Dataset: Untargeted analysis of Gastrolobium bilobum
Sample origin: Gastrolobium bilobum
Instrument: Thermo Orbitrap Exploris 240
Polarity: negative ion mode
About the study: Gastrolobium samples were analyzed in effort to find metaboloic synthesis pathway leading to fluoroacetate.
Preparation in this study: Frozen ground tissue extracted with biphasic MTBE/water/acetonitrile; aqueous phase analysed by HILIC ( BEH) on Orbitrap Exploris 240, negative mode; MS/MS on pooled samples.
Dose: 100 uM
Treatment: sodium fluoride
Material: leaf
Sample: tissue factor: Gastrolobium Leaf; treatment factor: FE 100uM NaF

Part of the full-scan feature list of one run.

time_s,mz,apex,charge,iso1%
11,439.306,1.1e5,-,-
11,323.223,8.5e4,-,-
11,317.176,8.2e4,-,-
11,213.880,8.0e4,-,-
11,397.206,7.4e4,-,-
11,267.124,7.2e4,-,-
11,259.955,6.4e4,-,-
11,301.112,6.1e4,-,-
11,416.204,6.0e4,-,-
11,199.007,5.3e4,-,-
11,299.259,6.1e5,1,23
11,418.273,3.9e5,1,41
11,403.281,2.4e5,-,-
11,384.215,2.3e5,-,-
11,458.288,1.4e5,-,-
11,376.263,1.2e5,-,-
11,386.292,1.1e5,-,-
11,444.297,1.0e5,-,-
11,459.203,9.4e4,-,-
11,297.077,9.4e4,-,-
11,224.166,7.5e4,-,-
11,411.287,7.0e4,-,-
11,371.153,6.6e4,-,-
11,118.924,6.3e4,-,-
11,387.251,6.2e4,-,-
11,234.026,6.1e4,-,-
11,465.293,5.8e4,-,-
11,295.192,5.3e4,-,-
11,251.095,5.2e4,-,-
11,138.020,5.7e5,-,-
11,473.283,3.7e5,1,47
11,421.142,2.8e5,-,-
11,385.296,2.6e5,-,-
11,233.936,1.8e5,-,-
11,281.140,1.8e5,-,-
11,220.098,1.7e5,-,-
11,385.235,1.4e5,-,-
11,238.072,1.2e5,-,-
11,341.161,1.1e5,-,-
11,443.277,9.8e4,-,-
11,423.139,9.7e4,-,-
11,307.155,9.7e4,-,-
11,165.031,9.1e4,-,-
11,197.020,8.0e4,-,-
11,442.282,7.6e4,-,-
11,285.244,6.5e4,-,-
11,457.292,5.7e4,-,-
11,244.098,5.5e4,-,-
11,225.077,5.2e4,-,-
11,295.155,4.2e5,1,15
11,501.269,3.8e5,1,31
11,311.150,3.4e5,1,27
11,311.223,3.0e5,1,19
11,518.259,1.7e5,-,-
11,417.261,1.5e5,-,-
11,283.192,1.4e5,-,-
11,377.230,1.4e5,-,-
11,394.220,1.4e5,-,-
11,309.207,1.3e5,-,-
11,269.176,1.1e5,-,-
11,400.272,1.0e5,-,-
11,251.165,9.4e4,-,-
11,327.181,9.4e4,-,-
11,281.176,8.9e4,-,-
11,165.979,8.9e4,-,-
11,455.263,8.7e4,-,-
11,297.207,8.5e4,-,-
11,380.281,8.3e4,-,-
11,335.225,7.9e4,-,-
11,311.114,7.5e4,-,-
11,297.171,7.2e4,-,-
11,146.923,6.0e4,-,-
11,426.286,5.5e4,-,-
11,371.171,5.5e4,-,-
11,207.103,5.3e4,-,-
11,333.207,5.3e4,-,-
11,327.145,5.2e4,-,-
11,430.227,6.2e5,1,19
11,309.171,4.0e5,1,18
11,240.161,3.9e5,1,15
11,392.081,3.8e5,1,22
11,403.208,3.0e5,1,22
11,271.228,2.8e5,-,-
11,401.266,1.3e5,-,-
11,325.202,1.3e5,-,-
11,376.188,1.2e5,-,-
11,422.305,1.1e5,-,-
11,391.201,9.2e4,-,-
11,154.999,9.0e4,-,-
11,313.166,8.9e4,-,-
11,267.160,8.0e4,-,-
11,349.867,7.9e4,-,-
11,285.117,7.8e4,-,-
11,425.327,7.7e4,-,-
11,169.051,7.1e4,-,-
11,357.229,6.2e4,-,-
11,210.077,5.7e4,-,-
11,495.295,5.7e4,-,-
11,241.156,5.7e4,-,-
12,421.156,6.5e5,1,22
12,337.173,6.2e5,-,-
12,320.183,5.2e5,1,16
12,274.177,4.9e5,1,11
12,416.338,3.8e5,1,27
12,267.066,3.7e5,-,-
12,449.324,3.5e5,1,17
12,432.333,3.3e5,-,-
12,418.220,3.2e5,1,20
12,121.030,2.7e5,-,-
12,310.154,1.8e5,-,-
12,449.279,1.7e5,-,-
12,241.145,1.5e5,-,-
12,401.230,1.2e5,-,-
12,255.160,1.2e5,-,-
12,499.172,1.2e5,-,-
12,247.119,1.1e5,-,-
12,313.072,1.1e5,-,-
12,287.045,7.6e4,-,-
12,283.155,7.6e4,-,-
12,434.215,7.6e4,-,-
12,384.276,7.1e4,-,-
12,249.942,5.9e4,-,-
12,323.150,5.5e4,-,-
12,451.275,5.3e4,-,-
12,476.298,6.0e5,1,19
12,446.312,4.4e5,-,-
12,165.056,4.3e5,-,-
12,433.328,4.3e5,1,26
12,200.104,2.6e5,-,-
12,316.140,2.3e5,-,-
12,507.296,1.4e5,-,-
12,406.309,1.2e5,-,-
12,241.039,1.1e5,-,-
12,199.061,1.1e5,-,-
12,492.293,1.0e5,-,-
12,528.329,1.0e5,-,-
12,353.070,1.0e5,-,-
12,259.119,6.9e4,-,-
12,203.104,6.7e4,-,-
12,245.067,6.1e4,-,-
12,399.219,5.7e4,-,-
12,254.140,5.6e4,-,-
12,171.831,5.4e4,-,-
12,219.099,5.3e5,-,-
12,463.303,5.0e5,1,26
12,427.245,2.7e5,-,-
12,99.020,2.3e5,-,-
12,233.103,1.7e5,-,-
12,356.171,1.7e5,-,-
12,321.131,1.6e5,-,-
12,229.181,8.2e4,-,-
12,399.075,7.7e4,-,-
12,382.073,7.2e4,-,-
12,176.035,6.1e4,-,-
12,479.298,5.9e4,-,-
12,163.986,5.2e4,-,-
12,466.172,1.7e5,1,28
12,436.284,1.7e5,1,35
12,483.162,1.5e5,-,-
12,270.171,1.3e5,-,-
12,407.253,1.1e5,1,35
12,421.292,9.5e4,-,-
12,485.196,6.7e4,-,-
12,231.051,5.8e4,-,-
12,99.926,5.3e4,-,-
12,313.202,5.0e5,1,15
12,453.259,2.2e5,-,-
12,321.210,1.2e5,-,-
12,439.191,1.1e5,-,-
12,344.979,9.7e4,-,-
12,458.240,6.8e4,-,-
12,483.103,6.7e5,1,23
12,186.920,4.7e5,-,-
12,331.188,3.9e5,1,17
12,500.092,2.8e5,1,23
12,313.239,1.6e5,-,-
12,303.156,1.5e5,-,-
12,473.073,1.4e5,-,-
12,333.167,1.3e5,-,-
12,307.195,1.2e5,-,-
12,304.169,1.0e5,-,-
12,195.066,9.9e4,-,-
12,320.146,8.7e4,-,-
12,477.282,8.7e4,-,-
12,345.132,7.7e4,-,-
12,256.155,7.2e4,-,-
12,439.154,7.2e4,-,-
12,188.916,6.6e4,-,-
12,395.245,6.3e4,-,-
12,475.197,5.8e4,-,-
12,271.119,5.1e4,-,-
12,249.150,6.4e5,1,18
12,315.254,4.5e5,1,18
12,93.008,3.9e5,-,-
12,135.971,3.9e5,-,-
12,183.005,2.9e5,-,-
12,227.129,2.4e5,1,17
12,378.250,1.6e5,-,-
12,475.071,1.4e5,-,-
12,112.937,9.8e4,-,-
12,382.185,9.6e4,-,-
12,435.271,7.8e4,-,-
12,227.055,6.7e4,-,-
12,388.161,5.6e4,-,-
12,351.220,5.4e4,-,-
13,153.019,6.9e5,1,10
13,279.095,3.3e5,-,-
13,216.099,3.2e5,-,-
13,495.257,2.0e5,-,-
13,98.025,1.3e5,-,-
13,51.032,1.3e5,-,-
13,239.056,1.2e5,-,-
13,207.078,1.1e5,-,-
13,527.267,1.0e5,-,-
13,319.151,7.9e4,-,-
13,497.254,6.0e4,-,-
13,202.074,5.9e4,-,-
13,319.188,5.9e4,-,-
13,458.273,5.8e4,-,-
13,282.208,5.6e4,-,-
13,235.997,2.6e5,-,-
13,279.164,2.4e5,-,-
13,117.019,1.7e5,-,-
13,225.113,1.3e5,-,-
13,270.073,8.9e4,-,-
13,393.197,8.6e4,-,-
13,237.994,6.3e4,-,-
13,621.347,6.0e4,-,-
13,377.070,5.2e4,-,-
13,317.172,5.2e4,-,-
13,314.013,3.2e5,1,13
13,299.186,2.7e5,1,15
13,57.976,2.6e5,-,-
13,254.176,2.5e5,1,15
13,173.009,2.5e5,-,-
13,200.020,1.7e5,-,-
13,285.207,1.5e5,-,-
13,259.003,1.5e5,-,-
13,420.236,1.3e5,-,-
13,332.022,1.3e5,-,-
13,155.874,8.7e4,-,-
13,157.872,7.3e4,-,-
13,72.993,7.0e4,-,-
13,115.004,5.3e4,-,-
13,225.017,3.4e5,-,-
13,158.925,2.5e5,-,-
13,449.323,1.7e5,1,25
13,488.244,5.2e4,-,-
13,213.113,1.1e5,-,-
13,136.892,5.8e4,-,-
13,287.223,5.7e4,-,-
13,122.025,5.6e4,-,-
13,472.249,3.1e5,1,30
13,211.061,2.6e5,-,-
13,271.192,2.6e5,1,18
13,199.098,1.6e5,-,-
13,285.244,1.4e5,-,-
13,455.259,1.3e5,-,-
13,409.253,1.3e5,-,-
13,499.328,9.7e4,-,-
13,343.214,9.1e4,-,-
13,250.006,7.4e4,-,-
13,205.072,5.5e4,-,-
13,329.234,4.5e5,1,19
13,267.160,1.6e5,-,-
13,308.121,1.2e5,-,-
13,270.207,9.6e4,-,-
13,364.161,9.2e4,-,-
13,181.025,7.6e4,-,-
13,285.171,6.0e4,-,-
14,116.929,1.7e5,-,-
14,201.150,1.7e5,-,-
14,167.837,8.3e4,-,-
14,180.900,8.2e4,-,-
14,197.890,6.1e4,-,-
14,146.966,5.3e5,-,-
14,257.176,4.6e5,1,14
14,349.209,2.2e5,-,-
14,115.015,1.9e5,-,-
14,366.200,1.8e5,-,-
14,327.218,1.6e5,-,-
14,141.092,1.5e5,-,-
14,159.066,1.1e5,-,-
14,207.919,1.1e5,-,-
14,257.212,7.2e4,-,-
14,353.200,6.1e4,-,-
14,285.007,6.0e4,-,-
14,497.312,5.9e4,-,-
14,390.213,5.3e4,-,-
14,404.193,4.0e5,1,23
14,171.103,2.9e5,-,-
14,362.172,1.4e5,-,-
14,339.180,1.4e5,-,-
14,274.093,1.3e5,-,-
14,455.190,1.3e5,-,-
14,257.103,1.2e5,-,-
14,256.192,1.2e5,-,-
14,169.834,1.1e5,-,-
14,363.179,9.9e4,-,-
14,241.108,9.0e4,-,-
14,474.234,8.5e4,-,-
14,306.156,8.3e4,-,-
14,441.122,8.0e4,-,-
14,153.869,6.8e4,-,-
14,424.120,6.4e4,-,-
14,417.196,5.6e4,-,-
14,306.119,5.4e4,-,-
14,329.161,3.4e5,-,-
14,256.156,3.0e5,1,17
14,265.141,2.2e5,-,-
14,297.134,2.0e5,-,-
14,134.895,1.4e5,-,-
14,392.157,7.9e4,-,-
14,213.880,7.8e4,-,-
14,183.066,7.7e4,-,-
14,171.947,6.3e4,-,-
14,261.025,5.8e4,-,-
14,515.213,1.6e5,-,-
14,385.114,7.3e4,-,-
14,278.153,7.2e4,-,-
14,345.119,5.8e4,-,-
14,395.099,2.2e5,-,-
14,359.099,1.6e5,-,-
14,403.161,1.1e5,-,-
14,427.161,1.0e5,-,-
14,85.029,9.5e4,-,-
14,306.135,8.5e4,-,-
14,111.009,7.4e4,-,-
14,251.128,6.6e4,-,-
14,359.943,6.2e4,-,-
14,361.150,5.2e4,-,-
14,277.145,5.2e5,-,-
14,336.999,4.7e5,1,7
14,347.026,2.8e5,-,-
14,305.172,2.5e5,-,-
14,451.161,1.9e5,-,-
14,272.934,1.6e5,-,-
14,327.181,1.5e5,-,-
14,167.002,1.2e5,-,-
14,99.009,1.1e5,-,-
14,342.101,9.5e4,-,-
14,263.041,9.1e4,-,-
14,318.939,7.2e4,-,-
14,171.831,6.6e4,-,-
14,212.056,5.7e4,-,-
14,291.036,5.5e4,-,-
15,272.187,2.6e5,-,-
15,313.166,1.9e5,-,-
15,162.903,1.7e5,-,-
15,159.103,1.3e5,-,-
15,231.992,1.1e5,-,-
15,333.119,7.2e4,-,-
15,220.055,6.8e4,-,-
15,323.182,3.5e5,1,13
15,255.822,2.6e5,-,-
15,257.819,2.6e5,-,-
15,254.176,2.1e5,-,-
15,345.083,1.2e5,-,-
15,296.163,1.2e5,-,-
15,259.816,9.9e4,-,-
15,353.216,8.4e4,-,-
15,169.051,5.9e4,-,-
15,126.905,5.4e5,-,-
15,197.808,4.6e5,-,-
15,300.922,4.2e5,-,-
15,195.811,4.1e5,-,-
15,291.156,2.5e5,-,-
15,241.106,1.9e5,-,-
15,503.213,1.3e5,-,-
15,316.739,1.2e5,-,-
15,290.088,9.5e4,-,-
15,127.076,7.5e4,-,-
15,258.096,7.5e4,-,-
15,328.062,6.0e4,-,-
15,329.233,3.6e5,1,23
15,199.805,2.5e5,-,-
15,224.804,2.3e5,-,-
15,345.192,1.8e5,-,-
15,226.801,1.7e5,-,-
15,330.041,1.5e5,-,-
15,314.047,1.4e5,-,-
15,517.229,1.4e5,-,-
15,273.043,1.1e5,-,-
15,410.162,7.5e4,-,-
15,257.080,7.3e4,-,-
15,240.161,3.3e5,-,-
15,443.138,2.5e5,-,-
15,273.171,2.1e5,-,-
15,127.113,1.9e5,-,-
15,582.250,1.6e5,-,-
15,272.999,1.5e5,-,-
15,271.001,1.1e5,-,-
15,168.963,1.1e5,-,-
15,286.051,7.7e4,-,-
15,297.153,5.9e5,1,18
15,457.206,3.9e5,-,-
15,468.078,2.4e5,-,-
15,213.964,2.2e5,-,-
15,365.195,1.8e5,1,27
15,283.110,1.8e5,-,-
